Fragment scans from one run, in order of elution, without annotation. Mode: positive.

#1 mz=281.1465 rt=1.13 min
peak_list = [(97.1002, 7), (104.0506, 6), (116.0691, 11), (118.0748, 10), (121.0620, 5), (126.0626, 9), (136.0751, 100), (137.0669, 6), (145.0887, 7), (147.0433, 8), (149.1078, 8), (153.1270, 8), (157.1203, 7), (164.1047, 9), (176.0725, 7), (182.0822, 11), (188.1082, 7), (189.0227, 6), (206.9299, 6), (214.0223, 7), (216.1357, 9), (222.0182, 9), (232.0532, 8), (235.1405, 10), (237.1249, 10), (242.0737, 9), (242.1935, 11), (243.1216, 7), (245.0597, 9), (263.0330, 6), (263.2335, 6), (264.0447, 8), (264.1154, 14), (265.0271, 9), (269.0784, 10), (279.1430, 7)]

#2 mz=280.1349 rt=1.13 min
peak_list = [(83.0811, 3), (84.0809, 3), (91.0514, 6), (110.0700, 4), (114.0562, 7), (116.0686, 41), (119.0476, 12), (122.0689, 4), (123.0765, 3), (136.0751, 100), (137.0580, 3), (137.0791, 9), (140.0622, 3), (141.1051, 4), (148.0718, 4), (151.1095, 4), (153.0661, 4), (154.9399, 5), (162.0810, 6), (165.0565, 3), (166.0555, 4), (168.1080, 4), (172.0931, 4), (195.0646, 4), (195.1137, 4), (199.8584, 4), (200.9204, 3), (203.0983, 3), (207.1030, 3), (215.0548, 3), (217.1325, 4), (226.1600, 4), (256.0218, 3), (257.9785, 4), (262.1050, 10), (264.0602, 4)]

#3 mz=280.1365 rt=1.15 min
peak_list = [(84.0846, 6), (84.9600, 4), (87.0582, 6), (91.0515, 5), (116.0691, 39), (118.0732, 4), (119.0467, 5), (136.0744, 100), (137.0810, 8), (147.0245, 4), (147.0431, 5), (178.9945, 5), (182.0732, 8), (183.0634, 3), (189.1387, 4), (190.1307, 3), (199.1807, 4), (202.9654, 4), (207.0976, 5), (219.0801, 3), (219.1525, 3), (222.0722, 4), (235.1420, 4), (244.1677, 3), (254.0499, 5), (258.0773, 4), (261.1170, 4), (262.1031, 8), (262.8810, 6), (263.0216, 4), (263.0620, 3), (263.0908, 5), (263.1367, 3), (264.2336, 3), (265.1495, 4), (274.9235, 4)]

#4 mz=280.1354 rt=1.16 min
peak_list = [(89.9982, 4), (91.0521, 11), (111.1166, 3), (114.0543, 4), (116.0691, 28), (118.0644, 2), (119.0460, 7), (122.0666, 2), (123.0764, 4), (136.0749, 100), (137.0761, 9), (147.0402, 2), (163.0402, 3), (169.1359, 2), (170.9683, 3), (173.0653, 3), (182.0791, 5), (186.0669, 4), (187.0986, 2), (188.0665, 3), (189.0359, 2), (203.9973, 3), (206.1191, 4), (211.9487, 4), (215.0799, 3), (227.9250, 5), (233.1349, 3), (234.1451, 3), (256.0230, 3), (262.1093, 4), (263.1028, 3), (263.1402, 3), (263.2324, 4), (278.1450, 2)]

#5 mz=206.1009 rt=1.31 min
peak_list = [(118.0633, 17), (132.0801, 4), (143.0718, 6), (144.0786, 14), (146.0580, 44), (147.0641, 3), (159.0905, 11), (188.0690, 100), (189.0724, 14)]

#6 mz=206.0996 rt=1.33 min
peak_list = [(118.0638, 10), (132.0800, 6), (142.0649, 2), (143.0713, 4), (144.0787, 11), (146.0591, 45), (159.0900, 9), (170.0585, 6), (188.0690, 100), (189.0730, 9)]

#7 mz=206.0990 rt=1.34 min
peak_list = [(118.0626, 8), (130.0668, 2), (132.0791, 4), (144.0794, 8), (146.0583, 26), (159.0913, 7), (170.0599, 3), (188.0690, 100), (189.0726, 14), (206.1000, 3)]

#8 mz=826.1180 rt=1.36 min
peak_list = [(146.0613, 12), (159.0883, 6), (164.9595, 7), (188.0690, 52), (189.0701, 5), (201.0721, 6), (205.0951, 39), (206.1017, 22), (217.9995, 8), (239.1077, 11), (246.9185, 6), (265.0294, 5), (373.9654, 11), (377.9815, 8), (393.9679, 7), (413.9682, 6), (503.5242, 8), (568.1158, 8), (585.1850, 5), (618.0280, 10), (619.2220, 5), (621.8333, 6), (621.9413, 7), (622.0298, 100), (622.4297, 5), (623.0375, 29), (624.0104, 7), (624.0504, 8), (637.4905, 7), (645.0424, 5), (660.0115, 8), (707.3019, 6), (717.9930, 8), (724.0179, 6), (732.1601, 6), (803.1412, 5)]

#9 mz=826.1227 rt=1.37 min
peak_list = [(159.0858, 4), (188.0702, 18), (205.0962, 16), (206.0970, 10), (207.1062, 9), (247.9290, 5), (250.9147, 5), (267.9507, 6), (274.9289, 6), (287.9386, 4), (330.0670, 6), (395.9286, 5), (405.2177, 5), (408.1412, 5), (436.4283, 6), (444.9278, 5), (445.1493, 4), (475.9925, 4), (477.9874, 4), (481.5644, 5), (503.2280, 5), (518.9750, 5), (532.1372, 5), (540.0079, 5), (558.0179, 8), (559.8562, 4), (566.5872, 6), (589.2500, 5), (607.5838, 5), (621.9384, 6), (622.0298, 100), (622.2380, 6), (623.0285, 16), (632.0798, 4), (781.0159, 5), (822.3213, 4)]

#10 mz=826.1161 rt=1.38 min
peak_list = [(129.0480, 3), (146.0610, 8), (176.9700, 4), (186.9634, 4), (188.0701, 23), (205.0946, 15), (206.0893, 6), (250.1166, 3), (289.9147, 4), (291.8689, 3), (322.1058, 3), (333.9409, 4), (413.9804, 3), (415.9741, 7), (423.4954, 5), (456.8491, 3), (456.9804, 3), (461.9174, 3), (477.9847, 5), (515.8628, 5), (540.0029, 5), (544.6805, 4), (610.2930, 3), (621.6908, 4), (621.8922, 3), (621.9445, 3), (622.0266, 100), (622.7284, 4), (623.0180, 11), (628.5845, 4), (691.3565, 3), (695.2951, 3), (706.0385, 4), (733.8151, 4), (775.1268, 4), (807.2255, 3)]

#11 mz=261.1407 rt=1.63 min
peak_list = [(84.0397, 10), (84.9608, 7), (129.1015, 6), (130.0541, 16), (132.1008, 8), (160.0135, 6), (160.0712, 9), (168.9900, 10), (170.1160, 5), (173.0099, 5), (185.0284, 5), (188.0891, 8), (190.0857, 5), (190.9413, 9), (198.1108, 16), (199.0403, 20), (209.7863, 10), (215.0193, 10), (218.1035, 6), (218.9787, 5), (226.1438, 5), (229.1447, 4), (231.0309, 15), (234.0448, 7), (243.1702, 12), (244.0960, 6), (245.1200, 9), (259.0583, 9), (261.1416, 100)]

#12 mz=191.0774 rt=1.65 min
peak_list = [(81.0680, 78), (116.9317, 67), (117.0697, 57), (123.9870, 59), (128.0492, 41), (130.0255, 63), (131.9626, 35), (136.9560, 61), (136.9731, 74), (149.9771, 96), (167.0404, 65), (167.9777, 100), (172.0317, 48)]

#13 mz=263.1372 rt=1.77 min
peak_list = [(86.0966, 2), (156.0729, 2), (160.0748, 2), (261.1289, 100), (263.1343, 30)]

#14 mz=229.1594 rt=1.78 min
peak_list = [(86.0949, 58), (87.0974, 3), (116.0691, 100), (117.0740, 4), (163.9419, 2), (183.1449, 2)]

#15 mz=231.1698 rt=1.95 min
peak_list = [(86.0974, 6), (96.9892, 3), (113.0902, 4), (117.0728, 12), (129.0983, 5), (132.1006, 4), (153.0913, 9), (157.1741, 7), (167.9436, 6), (170.1359, 5), (172.1060, 4), (173.1319, 4), (184.0657, 7), (184.0893, 8), (185.1626, 18), (187.0777, 12), (188.0705, 7), (188.1090, 9), (188.1431, 4), (193.0807, 6), (203.0658, 6), (205.0714, 6), (208.0610, 4), (212.1288, 6), (228.0822, 7), (228.1280, 3), (231.1678, 100)]

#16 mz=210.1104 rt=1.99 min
peak_list = [(86.0927, 3), (86.1076, 4), (96.0405, 8), (97.0513, 4), (103.0741, 2), (109.0758, 3), (122.0530, 2), (122.0991, 2), (129.1037, 4), (130.0408, 2), (130.0805, 3), (136.0729, 2), (147.0889, 2), (162.0558, 3), (163.0582, 11), (168.0593, 6), (170.9619, 3), (172.1068, 3), (178.0455, 3), (179.0465, 4), (181.0924, 2), (193.0143, 2), (195.1232, 2), (201.1286, 3), (210.1122, 100)]

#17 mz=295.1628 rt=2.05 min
peak_list = [(84.0773, 7), (86.0948, 11), (91.0521, 5), (118.0666, 6), (122.0619, 6), (129.1068, 6), (136.0752, 100), (146.8502, 5), (162.0389, 5), (166.0868, 6), (169.1377, 6), (171.0853, 5), (171.1299, 6), (189.0773, 5), (195.0536, 4), (200.1834, 5), (203.0892, 5), (206.0952, 6), (210.0179, 5), (213.1577, 4), (216.8981, 6), (217.0586, 7), (221.0337, 5), (223.1616, 4), (224.0661, 6), (230.1231, 5), (232.1029, 6), (260.0976, 4), (262.1550, 7), (265.0792, 8), (268.1475, 5), (278.1344, 4), (279.0493, 4), (293.0508, 4), (293.1472, 8), (295.1662, 25)]

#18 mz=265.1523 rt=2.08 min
peak_list = [(84.0337, 4), (88.0389, 4), (99.0423, 6), (104.0589, 6), (105.0493, 5), (120.0798, 100), (121.0816, 19), (123.0728, 4), (127.0864, 6), (129.0993, 9), (135.0290, 6), (136.9309, 7), (146.0952, 4), (171.1205, 6), (172.0508, 4), (172.9500, 4), (174.0967, 6), (176.0626, 5), (178.0999, 6), (185.0703, 5), (191.0814, 5), (192.0688, 4), (209.0787, 6), (211.1409, 5), (212.1411, 4), (216.1246, 5), (220.1308, 6), (223.1396, 4), (226.9764, 5), (232.1372, 4), (247.0981, 6), (250.1463, 7), (252.0818, 7), (253.1598, 5), (262.1688, 4), (265.1520, 65)]

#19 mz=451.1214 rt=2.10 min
peak_list = [(86.0952, 4), (120.0826, 5), (127.0829, 5), (129.1032, 5), (130.0843, 4), (147.1145, 9), (165.0550, 5), (175.1187, 5), (176.1154, 6), (187.1195, 5), (193.0439, 5), (199.0457, 6), (210.1068, 5), (234.1385, 5), (242.1069, 9), (253.0911, 5), (260.1389, 5), (271.1331, 5), (279.1304, 9), (297.1479, 5), (303.0452, 5), (308.0526, 5), (329.1957, 8), (331.1627, 6), (347.0362, 5), (377.0556, 5), (377.1582, 5), (380.0574, 6), (405.0555, 5), (407.1968, 5), (410.0953, 6), (418.1850, 6), (443.6862, 5), (448.2107, 5), (449.2015, 15), (451.1213, 100)]

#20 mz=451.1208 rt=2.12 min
peak_list = [(89.0616, 11), (136.0357, 10), (145.0586, 11), (158.9245, 11), (159.0762, 9), (161.0630, 11), (172.1160, 10), (176.1076, 9), (187.0968, 10), (190.0494, 9), (192.1047, 10), (221.1307, 10), (235.0434, 14), (248.0751, 10), (250.0770, 11), (262.0920, 8), (264.1147, 12), (266.1459, 9), (267.0053, 9), (279.1686, 9), (283.1998, 12), (290.0689, 11), (300.1419, 12), (301.2070, 12), (312.1395, 10), (322.1321, 8), (350.1714, 11), (351.1449, 10), (361.1172, 8), (362.1480, 10), (389.1017, 9), (391.0947, 11), (449.1483, 9), (449.2055, 17), (449.2508, 9), (451.1215, 100)]

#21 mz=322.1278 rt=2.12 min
peak_list = [(164.0774, 2), (181.0991, 2), (189.0415, 2), (207.0545, 2), (216.1475, 2), (261.1329, 7), (262.1363, 10), (277.0864, 2), (304.1164, 3), (319.1347, 8), (320.1389, 100)]

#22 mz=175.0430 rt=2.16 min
peak_list = [(98.0110, 1), (100.0290, 3), (100.9924, 1), (103.0385, 1), (107.0166, 2), (115.0043, 2), (120.0239, 1), (124.0261, 1), (124.0740, 2), (126.0419, 7), (132.0005, 1), (133.0348, 12), (135.0480, 1), (136.0195, 2), (137.0305, 1), (142.0391, 3), (146.0400, 26), (146.1608, 1), (150.9983, 2), (151.9347, 1), (152.0274, 1), (154.9504, 2), (155.0453, 20), (156.1012, 1), (175.0431, 100)]

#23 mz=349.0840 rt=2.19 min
peak_list = [(122.1059, 3), (124.9906, 3), (130.0732, 3), (133.0174, 5), (156.0827, 3), (159.0304, 6), (169.0738, 4), (170.0561, 4), (175.0432, 4), (177.0401, 12), (181.0318, 5), (189.0382, 3), (195.0559, 4), (197.0767, 4), (203.0571, 5), (207.0479, 4), (221.0679, 6), (221.1493, 3), (222.0691, 3), (228.0487, 3), (233.0687, 3), (237.0631, 3), (246.1636, 4), (251.1315, 3), (258.1132, 5), (265.0881, 4), (284.0187, 3), (291.0708, 14), (297.1002, 3), (305.0892, 4), (324.6789, 3), (326.6993, 4), (330.9352, 3), (333.1055, 3), (347.1649, 9), (349.0824, 100)]

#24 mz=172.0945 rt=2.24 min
peak_list = [(75.0445, 2), (83.0472, 2), (83.0850, 16), (84.9589, 2), (98.0991, 4), (102.9714, 2), (110.0643, 2), (116.0605, 2), (116.9846, 2), (122.0157, 2), (125.0919, 2), (126.0903, 58), (127.0928, 7), (139.9836, 2), (148.0215, 2), (156.0965, 1), (158.0564, 2), (160.0550, 2), (172.0954, 100)]

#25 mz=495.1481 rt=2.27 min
peak_list = [(116.0679, 2), (144.0777, 2), (176.0217, 2), (180.0930, 2), (182.0849, 3), (186.0875, 4), (187.1087, 3), (196.0613, 2), (199.0735, 2), (243.1255, 2), (245.1317, 3), (253.0845, 2), (261.1234, 2), (262.1233, 3), (267.1320, 2), (281.1292, 2), (285.1295, 2), (298.1173, 2), (314.0907, 2), (315.0241, 4), (321.1619, 2), (329.1440, 2), (343.1742, 2), (348.1269, 3), (369.1541, 2), (375.1958, 2), (379.1640, 2), (380.2097, 3), (413.1159, 3), (470.1433, 2), (491.2144, 2), (492.2487, 2), (492.7072, 2), (493.1607, 3), (493.2281, 6), (495.1472, 100)]

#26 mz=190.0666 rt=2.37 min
peak_list = [(116.9819, 1), (117.0243, 1), (117.0390, 1), (118.9986, 1), (126.0439, 5), (127.0524, 1), (135.0469, 1), (139.0511, 12), (145.0141, 2), (146.0397, 2), (146.0591, 6), (148.0591, 4), (148.1214, 1), (150.0554, 1), (152.0581, 1), (156.0469, 1), (158.1022, 1), (159.0559, 1), (161.0631, 21), (162.0322, 1), (162.0621, 1), (162.1144, 1), (163.0245, 2), (166.9777, 1), (168.0522, 3), (170.0491, 1), (171.1154, 1), (174.0523, 1), (181.0322, 1), (190.0667, 100)]

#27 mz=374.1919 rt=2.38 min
peak_list = [(87.0423, 6), (89.0592, 5), (103.0378, 100), (103.0736, 10), (104.0413, 5), (119.0686, 3), (121.0845, 3), (131.0692, 6), (133.0848, 6), (147.0633, 22), (147.0998, 5), (163.0945, 7), (191.0898, 21), (207.1213, 7), (235.1154, 22), (236.1200, 3), (251.1470, 4), (253.1268, 4), (261.1306, 4), (279.1423, 21), (280.1484, 5), (309.1533, 51), (310.1565, 10), (319.1351, 39), (355.1581, 61), (356.1615, 19), (357.1625, 4), (372.1850, 21)]

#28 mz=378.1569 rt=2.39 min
peak_list = [(261.1291, 8), (319.1356, 100), (320.1393, 17), (331.1334, 5)]

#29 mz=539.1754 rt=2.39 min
peak_list = [(100.0747, 3), (120.0803, 3), (122.0657, 3), (133.1059, 3), (149.0930, 5), (170.0960, 3), (185.0891, 4), (187.1068, 3), (196.0752, 4), (235.1145, 5), (281.0513, 5), (295.1446, 3), (299.0633, 4), (304.1224, 3), (307.1590, 3), (315.0159, 5), (315.0962, 4), (356.0739, 3), (357.1755, 6), (365.1477, 3), (379.1783, 3), (380.1282, 4), (382.0424, 4), (396.2302, 3), (419.2293, 4), (437.2201, 3), (437.2446, 4), (439.2381, 7), (441.2280, 4), (472.6726, 3), (507.2554, 3), (519.2369, 4), (521.2335, 7), (536.1485, 4), (536.2745, 3), (539.1741, 100)]

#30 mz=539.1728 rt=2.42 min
peak_list = [(117.1024, 5), (130.0725, 4), (136.0745, 8), (217.0709, 5), (217.1243, 6), (225.0355, 4), (230.1145, 5), (235.1100, 7), (241.1153, 6), (251.1374, 4), (275.1065, 4), (285.1277, 4), (317.9810, 4), (324.0636, 4), (332.1165, 6), (372.1035, 4), (377.1489, 7), (419.2229, 12), (420.2404, 4), (433.1965, 6), (437.2337, 7), (439.2372, 6), (439.2787, 7), (446.1946, 5), (459.0893, 4), (459.2264, 4), (461.1398, 4), (478.1666, 4), (485.2511, 5), (502.3938, 6), (530.7010, 6), (536.2524, 6), (537.1691, 5), (537.2446, 6), (537.2869, 7), (539.1774, 100)]

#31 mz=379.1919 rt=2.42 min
peak_list = [(201.1244, 2), (319.1353, 23), (320.1403, 3), (377.0679, 2), (377.1401, 100), (379.1895, 12)]

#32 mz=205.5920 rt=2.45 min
peak_list = [(109.0226, 3), (118.9970, 3), (126.0413, 5), (139.0514, 19), (145.0161, 21), (148.0557, 7), (160.0504, 3), (161.0641, 48), (163.0257, 19), (182.8390, 3), (183.0771, 100), (184.0805, 10), (187.0225, 4), (189.0418, 24)]

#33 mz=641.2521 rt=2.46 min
peak_list = [(89.0596, 12), (133.0844, 21), (134.0880, 3), (156.0101, 11), (177.1118, 13), (221.1353, 2), (271.0296, 13), (272.0312, 3), (371.2273, 100), (372.2305, 15), (373.2320, 4)]

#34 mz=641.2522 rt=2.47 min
peak_list = [(89.0585, 11), (133.0851, 23), (156.0106, 12), (177.1106, 8), (221.1367, 2), (271.0298, 10), (283.1747, 3), (327.1971, 2), (371.2262, 100), (372.2301, 15), (373.2358, 2)]

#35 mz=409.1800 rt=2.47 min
peak_list = [(349.1828, 14), (350.1854, 3), (407.1883, 100)]

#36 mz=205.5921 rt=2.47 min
peak_list = [(89.0595, 3), (103.0376, 5), (126.0419, 17), (139.0510, 16), (140.0382, 3), (145.0168, 16), (148.0533, 16), (152.0604, 3), (161.0609, 56), (162.0648, 6), (163.0273, 24), (181.0394, 5), (183.0774, 100), (184.0765, 14), (189.0434, 30)]

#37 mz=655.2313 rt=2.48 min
peak_list = [(87.0428, 2), (89.0583, 7), (103.0369, 11), (131.0693, 3), (133.0850, 11), (147.0651, 3), (156.0103, 19), (177.1100, 7), (191.0904, 3), (235.1182, 3), (271.0316, 26), (272.0333, 3), (367.1949, 2), (385.2051, 100), (386.2084, 20)]

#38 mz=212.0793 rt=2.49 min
peak_list = [(89.0619, 1), (91.0538, 1), (96.0258, 1), (104.0307, 1), (115.0073, 1), (117.0378, 1), (123.0201, 1), (124.0278, 1), (126.0435, 4), (130.0460, 1), (133.0183, 1), (139.0511, 18), (145.0153, 1), (146.0399, 3), (147.0360, 1), (148.0570, 2), (151.0952, 1), (152.0596, 3), (153.0317, 1), (159.0438, 2), (161.0629, 28), (163.0272, 4), (168.0522, 3), (174.0738, 2), (177.0425, 2), (181.0637, 1), (183.0766, 26), (184.0773, 1), (189.0393, 3), (190.0644, 4), (191.0633, 1), (195.0527, 1), (203.0569, 1), (207.0527, 3), (209.0329, 1), (212.0798, 100)]

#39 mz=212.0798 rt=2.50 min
peak_list = [(100.9865, 1), (108.0301, 1), (117.0373, 1), (123.0274, 1), (126.0421, 4), (130.0473, 1), (133.1042, 1), (139.0500, 10), (140.0520, 1), (141.0492, 1), (143.0034, 1), (145.0169, 1), (146.0398, 3), (147.0364, 1), (148.0555, 7), (151.0270, 1), (152.0611, 3), (159.0333, 1), (160.0578, 1), (161.0638, 27), (163.0243, 2), (168.0527, 2), (174.0735, 4), (177.0405, 1), (181.0622, 2), (183.0766, 29), (184.0743, 1), (189.0423, 3), (190.0671, 2), (193.0587, 1), (207.0558, 4), (212.0798, 100)]

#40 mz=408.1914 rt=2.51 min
peak_list = [(349.1829, 50), (350.1860, 7), (408.1910, 100)]

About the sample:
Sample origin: Homo sapiens
MS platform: maXis
Study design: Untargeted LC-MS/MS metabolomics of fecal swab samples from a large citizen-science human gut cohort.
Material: feces
Extract: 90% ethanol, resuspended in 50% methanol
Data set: AmericanGut3K dataset
Keywords: Fecal
